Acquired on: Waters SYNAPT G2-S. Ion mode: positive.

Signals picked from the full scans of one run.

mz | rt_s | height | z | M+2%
754.092 | 258 | 9.1e2 | 1 | -
477.101 | 258 | 7.6e2 | 1 | -
845.123 | 258 | 6.1e2 | - | -
629.077 | 258 | 5.9e2 | - | -
240.160 | 258 | 5.7e2 | - | -
611.183 | 258 | 5.5e2 | - | -
283.140 | 258 | 5.3e2 | - | -
812.153 | 258 | 5.1e2 | - | -
275.076 | 258 | 4.6e2 | - | -
183.112 | 260 | 2.7e3 | - | -
164.070 | 260 | 2.4e3 | 1 | 8
437.103 | 260 | 1.8e3 | - | -
187.074 | 260 | 1.7e3 | - | -
574.120 | 260 | 1.5e3 | 1 | -
562.117 | 260 | 1.3e3 | - | -
812.141 | 260 | 8.8e2 | - | -
227.138 | 260 | 8.4e2 | - | -
523.047 | 260 | 7.3e2 | - | -
687.126 | 260 | 7.3e2 | - | -
844.130 | 260 | 6.0e2 | - | -
312.088 | 260 | 5.8e2 | - | -
243.112 | 260 | 5.6e2 | - | -
148.004 | 260 | 4.7e2 | - | -
398.032 | 261 | 8.5e2 | - | -
172.108 | 261 | 7.1e2 | - | -
180.101 | 261 | 7.1e2 | - | -
100.076 | 262 | 1.9e3 | - | -
459.473 | 262 | 6.2e2 | - | -
494.166 | 262 | 4.8e2 | - | -
215.117 | 262 | 4.6e2 | - | -
431.096 | 263 | 2.6e3 | - | -
170.064 | 263 | 7.2e2 | - | -
610.185 | 263 | 6.4e2 | - | -
260.144 | 263 | 4.6e2 | - | -
225.123 | 263 | 4.6e2 | - | -
120.102 | 264 | 1.1e3 | - | -
133.076 | 265 | 1.5e3 | - | -
152.070 | 265 | 1.3e3 | - | -
119.060 | 265 | 7.0e2 | - | -
108.044 | 265 | 6.7e2 | - | -
218.138 | 266 | 1.4e3 | - | -
480.151 | 266 | 7.4e2 | - | -
458.470 | 267 | 1.7e3 | - | -
274.078 | 267 | 1.2e3 | - | -
284.330 | 267 | 8.0e2 | 1 | -
268.299 | 267 | 6.3e2 | - | -
514.532 | 268 | 1.8e3 | - | -
114.091 | 268 | 1.7e3 | - | -
168.149 | 268 | 1.7e3 | - | -
240.268 | 268 | 1.0e3 | - | -
758.218 | 269 | 9.3e2 | - | -
326.086 | 269 | 8.3e2 | - | -
211.143 | 269 | 6.2e2 | - | -
684.201 | 270 | 1.1e3 | 1 | 50
254.150 | 270 | 8.4e2 | - | -
334.337 | 270 | 8.3e2 | - | -
435.126 | 270 | 7.1e2 | 1 | -
187.122 | 270 | 5.6e2 | - | -
283.122 | 270 | 4.9e2 | - | -
260.148 | 271 | 2.6e3 | 1 | -
206.117 | 271 | 1.1e3 | - | -
148.096 | 271 | 8.7e2 | - | -
210.112 | 271 | 6.6e2 | - | -
183.112 | 271 | 5.5e2 | - | -
307.200 | 271 | 4.7e2 | - | -
833.239 | 271 | 4.6e2 | - | -
305.185 | 272 | 1.1e3 | 1 | -
139.049 | 273 | 1.2e3 | - | -
100.075 | 273 | 6.3e2 | - | -
832.236 | 273 | 5.2e2 | - | -
760.222 | 273 | 5.1e2 | - | -
174.112 | 275 | 2.0e3 | - | -
515.536 | 275 | 7.6e2 | - | -
239.138 | 275 | 6.4e2 | - | -
120.044 | 275 | 6.2e2 | - | -
121.039 | 275 | 5.5e2 | - | -
124.112 | 275 | 4.9e2 | - | -
160.037 | 276 | 2.0e3 | - | -
116.047 | 276 | 1.2e3 | - | -
319.200 | 276 | 1.1e3 | - | -
133.031 | 276 | 1.0e3 | - | -
241.153 | 276 | 9.1e2 | - | -
237.158 | 276 | 6.1e2 | - | -
149.021 | 276 | 5.7e2 | - | -
262.163 | 276 | 5.1e2 | - | -
231.112 | 276 | 4.5e2 | - | -
209.128 | 277 | 2.2e3 | - | -
363.007 | 277 | 1.6e3 | - | -
204.122 | 277 | 1.4e3 | - | -
181.060 | 277 | 1.4e3 | - | -
486.502 | 277 | 1.2e3 | - | -
427.134 | 277 | 7.6e2 | - | -
473.084 | 277 | 7.0e2 | - | -
185.960 | 277 | 5.5e2 | - | -
164.995 | 278 | 1.2e3 | - | -
366.900 | 278 | 1.0e3 | - | -
198.052 | 279 | 2.6e3 | 1 | 11
404.997 | 279 | 8.4e2 | - | -
178.873 | 279 | 7.8e2 | - | -
560.857 | 279 | 7.7e2 | - | -
541.950 | 279 | 7.7e2 | - | -
779.148 | 279 | 6.8e2 | 1 | -
212.067 | 279 | 6.5e2 | - | -
212.937 | 279 | 5.1e2 | - | -
250.983 | 279 | 4.7e2 | - | -
323.946 | 280 | 1.8e3 | - | -
512.872 | 280 | 1.6e3 | - | -
756.809 | 280 | 1.2e3 | - | -
758.808 | 280 | 1.1e3 | - | -
316.919 | 280 | 1.1e3 | - | -
574.933 | 280 | 9.7e2 | - | -
782.845 | 280 | 7.6e2 | - | -
813.834 | 280 | 7.5e2 | - | -
423.920 | 280 | 6.9e2 | - | -
218.942 | 280 | 6.8e2 | - | -
780.840 | 280 | 6.8e2 | - | -
362.986 | 280 | 6.1e2 | - | -
212.955 | 280 | 5.7e2 | - | -
658.835 | 280 | 5.6e2 | - | -
702.841 | 280 | 4.5e2 | - | -
617.874 | 281 | 2.6e3 | 1 | 47
421.922 | 281 | 1.9e3 | - | -
717.848 | 281 | 1.8e3 | - | -
770.887 | 281 | 1.4e3 | 1 | 52
444.161 | 281 | 1.2e3 | - | -
594.842 | 281 | 1.2e3 | - | -
791.786 | 281 | 1.2e3 | - | -
519.897 | 281 | 8.6e2 | - | -
602.774 | 281 | 7.1e2 | - | -
604.773 | 281 | 6.8e2 | - | -
514.870 | 281 | 6.6e2 | - | -
325.943 | 281 | 6.4e2 | - | -
568.782 | 281 | 6.4e2 | - | -
612.848 | 281 | 6.2e2 | - | -
414.895 | 281 | 6.0e2 | - | -
126.037 | 281 | 5.2e2 | - | -
596.839 | 281 | 4.9e2 | - | -
521.895 | 281 | 4.8e2 | - | -
570.778 | 281 | 4.7e2 | - | -
666.758 | 282 | 1.3e3 | - | -
694.816 | 282 | 1.2e3 | - | -
764.734 | 282 | 1.1e3 | - | -
296.027 | 282 | 1.0e3 | - | -
766.731 | 282 | 9.7e2 | - | -
597.834 | 282 | 9.0e2 | - | -
719.849 | 282 | 6.6e2 | - | -
672.910 | 282 | 5.9e2 | - | -
504.802 | 282 | 5.6e2 | - | -
506.799 | 282 | 5.2e2 | - | -
470.805 | 283 | 4.8e2 | - | -
610.848 | 284 | 1.3e3 | - | -
798.716 | 284 | 5.2e2 | - | -
482.117 | 285 | 2.2e3 | 1 | -
791.791 | 285 | 1.2e3 | - | -
602.779 | 285 | 5.5e2 | - | -
612.806 | 285 | 4.9e2 | - | -
806.802 | 287 | 6.5e2 | - | -
521.090 | 289 | 5.0e2 | - | -
337.893 | 289 | 4.9e2 | - | -
238.913 | 290 | 2.1e3 | - | -
827.777 | 290 | 1.7e3 | - | -
626.859 | 290 | 4.6e2 | - | -
346.878 | 291 | 1.5e3 | - | -
528.876 | 291 | 4.7e2 | - | -
484.115 | 291 | 4.7e2 | - | -
139.942 | 293 | 5.6e2 | - | -
828.772 | 294 | 1.9e3 | 1 | 21
140.936 | 294 | 7.6e2 | - | -
610.852 | 295 | 5.9e2 | - | -
789.792 | 297 | 2.3e3 | - | -
669.864 | 297 | 8.9e2 | - | -
316.919 | 297 | 8.3e2 | - | -
392.905 | 297 | 8.1e2 | - | -
372.828 | 297 | 5.6e2 | - | -
667.763 | 297 | 5.4e2 | - | -
683.882 | 297 | 4.8e2 | - | -
658.833 | 299 | 2.0e3 | - | -
212.068 | 299 | 1.7e3 | - | -
821.802 | 299 | 1.5e3 | - | -
293.029 | 299 | 1.3e3 | - | -
660.831 | 299 | 1.2e3 | - | -
178.873 | 299 | 7.4e2 | - | -
675.843 | 299 | 6.6e2 | - | -
375.935 | 299 | 6.3e2 | - | -
218.943 | 299 | 5.8e2 | - | -
514.539 | 299 | 4.9e2 | 3 | -
560.856 | 300 | 2.2e3 | - | -
462.879 | 300 | 1.7e3 | - | -
179.982 | 300 | 1.2e3 | - | -
444.161 | 300 | 1.1e3 | - | -
562.854 | 300 | 1.0e3 | - | -
216.977 | 300 | 1.0e3 | - | -
288.014 | 300 | 8.7e2 | - | -
723.825 | 300 | 7.5e2 | - | -
627.847 | 300 | 7.4e2 | - | -
464.878 | 300 | 6.8e2 | - | -
362.368 | 300 | 6.2e2 | - | -
781.152 | 300 | 6.0e2 | - | -
625.848 | 301 | 1.8e3 | - | -
458.470 | 301 | 9.7e2 | 1 | -
541.950 | 301 | 8.1e2 | - | -
486.498 | 301 | 6.6e2 | - | -
788.819 | 301 | 5.1e2 | - | -
267.110 | 302 | 2.4e3 | 1 | -
279.110 | 302 | 8.1e2 | - | -
363.069 | 302 | 4.7e2 | - | -
304.299 | 303 | 2.5e3 | - | -
182.057 | 303 | 2.1e3 | 1 | -
514.532 | 303 | 1.1e3 | 1 | -
202.936 | 303 | 8.4e2 | - | -
242.078 | 303 | 7.9e2 | - | -
239.139 | 303 | 7.4e2 | - | -
250.035 | 303 | 7.2e2 | - | -
368.898 | 303 | 5.3e2 | - | -
465.090 | 303 | 4.8e2 | - | -
690.842 | 304 | 2.6e3 | 1 | 56
127.039 | 304 | 2.2e3 | - | -
271.059 | 304 | 1.7e3 | 1 | -
341.026 | 304 | 1.7e3 | 1 | -
529.869 | 304 | 1.7e3 | - | -
368.967 | 304 | 1.0e3 | - | -
652.889 | 304 | 8.5e2 | - | -
779.147 | 304 | 7.7e2 | 1 | 59
486.503 | 304 | 6.0e2 | - | -
483.136 | 304 | 5.6e2 | - | -
268.299 | 304 | 5.2e2 | - | -
380.997 | 304 | 4.8e2 | - | -
205.997 | 305 | 1.6e3 | - | -
212.080 | 305 | 7.8e2 | - | -
199.107 | 305 | 6.6e2 | - | -
240.268 | 305 | 6.1e2 | - | -
303.070 | 305 | 5.5e2 | - | -
343.041 | 305 | 4.8e2 | - | -
348.929 | 306 | 2.1e3 | - | -
108.011 | 306 | 2.0e3 | - | -
262.164 | 306 | 2.0e3 | - | -
241.154 | 306 | 1.8e3 | 1 | -
511.898 | 306 | 1.7e3 | - | -
145.050 | 306 | 1.4e3 | - | -
674.868 | 306 | 1.4e3 | - | -
326.947 | 306 | 1.2e3 | - | -
255.073 | 306 | 9.5e2 | - | -
509.024 | 306 | 9.4e2 | - | -
363.008 | 306 | 7.6e2 | - | -
245.149 | 306 | 7.3e2 | - | -
513.895 | 306 | 6.3e2 | - | -
305.303 | 306 | 6.2e2 | - | -
433.110 | 306 | 5.7e2 | - | -
293.062 | 306 | 4.9e2 | - | -
144.102 | 307 | 2.2e3 | - | -
228.144 | 307 | 1.5e3 | - | -
539.020 | 307 | 1.4e3 | - | -
325.138 | 307 | 1.1e3 | 1 | -
451.961 | 307 | 9.7e2 | - | -
141.065 | 307 | 9.2e2 | - | -
489.915 | 307 | 8.5e2 | - | -
676.864 | 307 | 6.0e2 | - | -
138.054 | 307 | 5.8e2 | - | -
701.987 | 307 | 5.7e2 | - | -
206.102 | 307 | 5.1e2 | - | -
363.094 | 307 | 5.0e2 | - | -
188.129 | 307 | 4.9e2 | - | -
124.087 | 307 | 4.6e2 | - | -
213.098 | 308 | 2.5e3 | - | -
130.086 | 308 | 2.5e3 | - | -
414.005 | 308 | 1.8e3 | 1 | 24
163.977 | 308 | 1.5e3 | - | -
248.149 | 308 | 1.5e3 | - | -
288.991 | 308 | 6.7e2 | - | -
826.999 | 308 | 6.3e2 | - | -
209.116 | 308 | 5.5e2 | - | -
153.138 | 308 | 5.2e2 | - | -
181.133 | 308 | 4.7e2 | - | -
255.066 | 309 | 7.7e2 | - | -
340.101 | 309 | 6.9e2 | - | -
574.122 | 309 | 6.8e2 | - | -
449.105 | 309 | 6.3e2 | - | -
576.973 | 309 | 5.5e2 | - | -
376.050 | 309 | 5.4e2 | - | -
123.044 | 309 | 5.0e2 | - | -
206.043 | 309 | 4.7e2 | - | -
501.064 | 309 | 4.6e2 | - | -
337.089 | 311 | 7.7e2 | - | -
705.378 | 311 | 6.2e2 | - | -
251.035 | 311 | 5.6e2 | - | -
789.044 | 311 | 4.7e2 | - | -
128.017 | 312 | 8.2e2 | - | -
166.071 | 312 | 6.7e2 | - | -
212.102 | 313 | 9.8e2 | - | -
310.973 | 313 | 6.5e2 | - | -
204.134 | 313 | 5.5e2 | - | -
273.018 | 313 | 5.3e2 | - | -
158.092 | 313 | 4.8e2 | - | -
332.955 | 314 | 2.6e3 | - | -
495.923 | 314 | 1.3e3 | - | -
148.004 | 314 | 6.8e2 | - | -
304.299 | 315 | 2.1e3 | - | -
411.159 | 315 | 1.3e3 | - | -
325.052 | 315 | 1.2e3 | 1 | -
239.099 | 315 | 9.8e2 | - | -
458.470 | 315 | 8.6e2 | - | -
165.054 | 315 | 7.9e2 | - | -
190.024 | 315 | 7.5e2 | - | -
486.501 | 315 | 6.2e2 | - | -
187.956 | 315 | 5.6e2 | - | -
196.105 | 315 | 4.6e2 | - | -
120.966 | 316 | 2.7e3 | - | -
349.964 | 316 | 2.3e3 | - | -
398.983 | 316 | 2.1e3 | - | -
306.984 | 316 | 1.6e3 | - | -
261.081 | 316 | 1.5e3 | - | -
431.968 | 316 | 8.6e2 | - | -
361.048 | 316 | 7.4e2 | - | -
628.957 | 316 | 7.4e2 | - | -
464.950 | 316 | 7.1e2 | - | -
267.962 | 316 | 7.0e2 | - | -
136.939 | 316 | 6.1e2 | - | -
144.927 | 316 | 5.5e2 | - | -
595.972 | 317 | 2.7e3 | 1 | 18
644.992 | 317 | 2.0e3 | - | -
366.974 | 317 | 1.8e3 | - | -
677.974 | 317 | 1.8e3 | - | -
513.969 | 317 | 1.2e3 | - | -
203.052 | 317 | 1.1e3 | - | -
344.983 | 317 | 9.9e2 | - | -
685.961 | 317 | 8.9e2 | - | -
546.952 | 317 | 8.6e2 | - | -
808.997 | 317 | 8.2e2 | - | -
767.961 | 317 | 7.6e2 | - | -
457.108 | 317 | 5.9e2 | - | -
538.966 | 318 | 1.5e3 | - | -
841.983 | 318 | 1.3e3 | 2 | -
643.063 | 318 | 9.0e2 | - | -
374.962 | 318 | 7.0e2 | - | -
800.963 | 318 | 4.9e2 | - | -
760.957 | 318 | 4.8e2 | - | -
664.995 | 318 | 4.8e2 | - | -
784.975 | 319 | 2.7e3 | 1 | -
702.971 | 319 | 2.3e3 | 1 | -
759.976 | 319 | 1.3e3 | - | -
636.973 | 319 | 1.3e3 | - | -
561.060 | 319 | 7.5e2 | - | -
813.997 | 319 | 7.0e2 | - | -
731.992 | 319 | 6.7e2 | - | -
835.003 | 319 | 5.9e2 | - | -
801.488 | 319 | 5.2e2 | - | -
736.968 | 319 | 5.1e2 | - | -
218.086 | 319 | 5.0e2 | - | -
748.987 | 319 | 4.8e2 | - | -
725.068 | 319 | 4.8e2 | - | -
226.044 | 320 | 1.2e3 | - | -
718.976 | 320 | 9.9e2 | 2 | -
494.031 | 320 | 8.2e2 | - | -
830.987 | 320 | 8.1e2 | - | -
353.116 | 320 | 6.3e2 | - | -
818.973 | 320 | 6.2e2 | - | -
773.002 | 320 | 5.0e2 | - | -
810.501 | 320 | 4.9e2 | - | -
827.995 | 320 | 4.7e2 | - | -
802.516 | 321 | 2.5e3 | 2 | -
720.010 | 321 | 1.2e3 | - | -
761.511 | 321 | 1.0e3 | - | -
695.987 | 321 | 7.4e2 | 1 | -
760.486 | 321 | 6.0e2 | - | -
500.992 | 321 | 5.7e2 | - | -
829.006 | 321 | 5.5e2 | - | -
777.998 | 321 | 5.0e2 | - | -
256.053 | 322 | 1.1e3 | - | -
420.057 | 322 | 7.7e2 | - | -
649.050 | 322 | 6.5e2 | - | -
654.962 | 322 | 6.1e2 | - | -
789.986 | 322 | 5.4e2 | - | -
720.512 | 322 | 4.8e2 | - | -
793.509 | 323 | 1.6e3 | 2 | -
403.048 | 323 | 1.2e3 | - | -
570.048 | 323 | 9.8e2 | - | -
256.065 | 323 | 9.4e2 | - | -
734.055 | 323 | 6.9e2 | - | -
488.045 | 323 | 5.4e2 | - | -
818.961 | 323 | 5.3e2 | - | -
567.054 | 323 | 5.3e2 | - | -
731.059 | 323 | 4.9e2 | - | -
772.986 | 323 | 4.8e2 | - | -
160.034 | 325 | 2.4e3 | - | -
126.022 | 325 | 2.0e3 | - | -
324.039 | 325 | 1.6e3 | - | -
185.959 | 325 | 1.3e3 | - | -
752.504 | 325 | 1.0e3 | - | -
828.994 | 325 | 5.9e2 | - | -
628.467 | 325 | 5.8e2 | - | -
148.004 | 325 | 5.3e2 | - | -
610.007 | 326 | 7.2e2 | - | -
603.958 | 326 | 5.8e2 | - | -
764.487 | 326 | 5.3e2 | - | -
450.168 | 327 | 2.7e3 | 1 | -
620.968 | 327 | 2.2e3 | - | -
263.073 | 327 | 1.1e3 | - | -
349.035 | 327 | 6.8e2 | - | -
532.170 | 327 | 6.5e2 | - | -
472.150 | 327 | 6.5e2 | - | -
